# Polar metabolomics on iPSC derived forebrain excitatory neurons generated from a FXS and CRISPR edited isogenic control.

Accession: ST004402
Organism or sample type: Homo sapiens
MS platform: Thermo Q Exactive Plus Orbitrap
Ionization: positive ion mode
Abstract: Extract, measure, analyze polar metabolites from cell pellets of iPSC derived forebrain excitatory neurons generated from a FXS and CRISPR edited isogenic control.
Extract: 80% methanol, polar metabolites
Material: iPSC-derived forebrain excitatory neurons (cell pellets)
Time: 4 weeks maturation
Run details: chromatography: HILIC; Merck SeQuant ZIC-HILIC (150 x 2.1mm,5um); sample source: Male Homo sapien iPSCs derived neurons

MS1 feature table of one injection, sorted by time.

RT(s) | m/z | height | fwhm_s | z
4 | 136.087 | 3.6e5 | 112 | -
4 | 140.082 | 3.4e5 | 112 | -
4 | 84.081 | 2.0e5 | 111 | -
4 | 150.103 | 1.6e5 | 111 | -
6 | 151.098 | 2.2e5 | 112 | -
6 | 112.112 | 1.6e5 | 111 | -
6 | 126.092 | 9.3e4 | 111 | -
7 | 166.098 | 1.5e5 | 112 | -
7 | 335.158 | 3.4e4 | 17 | -
7 | 152.093 | 3.0e4 | 9 | -
7 | 174.055 | 2.9e4 | 13 | -
10 | 191.085 | 3.6e4 | 25 | -
12 | 165.066 | 4.0e4 | 38 | -
12 | 134.118 | 3.0e4 | 12 | -
13 | 194.137 | 3.5e4 | 26 | -
15 | 114.111 | 2.6e4 | 28 | -
16 | 128.082 | 1.5e5 | 109 | -
16 | 141.102 | 1.0e5 | 109 | -
16 | 206.117 | 3.0e4 | 15 | -
16 | 211.144 | 2.3e4 | 6 | -
18 | 319.055 | 3.4e4 | 13 | -
18 | 114.103 | 2.5e4 | 10 | -
19 | 237.164 | 3.0e4 | 32 | -
19 | 181.134 | 2.4e4 | 7 | -
20 | 175.087 | 3.0e4 | 19 | -
20 | 207.113 | 2.8e4 | 10 | -
20 | 234.149 | 2.7e4 | 19 | -
20 | 201.113 | 2.5e4 | 12 | -
22 | 126.066 | 2.4e5 | 111 | -
22 | 134.071 | 2.3e5 | 112 | -
22 | 208.023 | 1.1e5 | 12 | -
22 | 121.076 | 1.1e5 | 109 | -
22 | 153.066 | 9.1e4 | 109 | -
22 | 173.129 | 4.1e4 | 45 | -
22 | 108.064 | 4.0e4 | 49 | -
22 | 145.076 | 3.8e4 | 10 | -
22 | 141.139 | 3.7e4 | 10 | -
22 | 222.149 | 3.6e4 | 12 | -
22 | 152.118 | 3.4e4 | 20 | -
22 | 197.103 | 3.3e4 | 25 | -
22 | 118.099 | 3.3e4 | 9 | -
22 | 438.379 | 3.2e4 | 10 | -
22 | 208.170 | 3.2e4 | 68 | -
22 | 211.181 | 3.0e4 | 12 | -
22 | 182.118 | 3.0e4 | 13 | -
22 | 150.027 | 2.9e4 | 15 | -
23 | 148.087 | 2.6e5 | 112 | -
23 | 252.025 | 4.1e4 | 12 | -
23 | 127.098 | 3.5e4 | 17 | -
23 | 162.066 | 3.4e4 | 31 | -
23 | 184.133 | 2.6e4 | 12 | -
25 | 221.074 | 3.6e4 | 32 | -
25 | 175.090 | 3.2e4 | 22 | -
25 | 223.119 | 3.1e4 | 23 | -
25 | 211.108 | 2.9e4 | 31 | -
26 | 83.061 | 4.7e5 | 28 | -
26 | 141.066 | 1.6e5 | 109 | -
26 | 154.061 | 3.9e4 | 103 | -
26 | 157.989 | 3.4e4 | 15 | -
26 | 178.036 | 3.0e4 | 36 | -
26 | 192.113 | 2.9e4 | 17 | -
26 | 199.083 | 2.5e4 | 13 | -
28 | 281.125 | 4.2e4 | 12 | -
28 | 228.196 | 3.3e4 | 44 | -
29 | 187.144 | 3.6e4 | 32 | -
29 | 71.061 | 3.4e4 | 9 | -
29 | 170.081 | 3.4e4 | 12 | -
29 | 156.049 | 2.6e4 | 13 | -
29 | 149.107 | 2.6e4 | 16 | -
31 | 111.044 | 2.9e4 | 15 | -
32 | 160.901 | 9.7e4 | 19 | -
32 | 132.121 | 4.8e4 | 103 | -
32 | 204.030 | 4.5e4 | 22 | -
32 | 149.074 | 3.2e4 | 12 | -
32 | 206.092 | 3.1e4 | 13 | -
32 | 177.066 | 2.6e4 | 17 | -
32 | 95.086 | 2.5e4 | 12 | -
34 | 159.157 | 2.3e4 | 12 | -
38 | 123.081 | 2.8e4 | 28 | -
39 | 234.149 | 3.4e4 | 31 | -
39 | 193.095 | 2.6e4 | 10 | -
39 | 133.064 | 2.5e4 | 15 | -
41 | 118.092 | 6.3e4 | 22 | -
41 | 296.051 | 3.9e4 | 32 | -
41 | 200.093 | 2.7e4 | 31 | -
42 | 198.149 | 3.4e5 | 95 | 1
42 | 122.071 | 3.4e5 | 112 | 1
42 | 191.085 | 3.3e4 | 16 | -
42 | 213.094 | 3.3e4 | 15 | -
42 | 550.628 | 3.2e4 | 28 | -
42 | 211.144 | 2.7e4 | 17 | -
42 | 223.144 | 2.5e4 | 12 | -
44 | 83.061 | 5.0e5 | 17 | -
44 | 106.087 | 1.9e5 | 102 | -
44 | 118.091 | 8.5e4 | 26 | -
44 | 130.164 | 4.8e4 | 13 | -
44 | 102.055 | 4.8e4 | 23 | -
44 | 225.123 | 4.2e4 | 42 | -
44 | 127.098 | 3.5e4 | 17 | -
44 | 335.196 | 3.3e4 | 10 | -
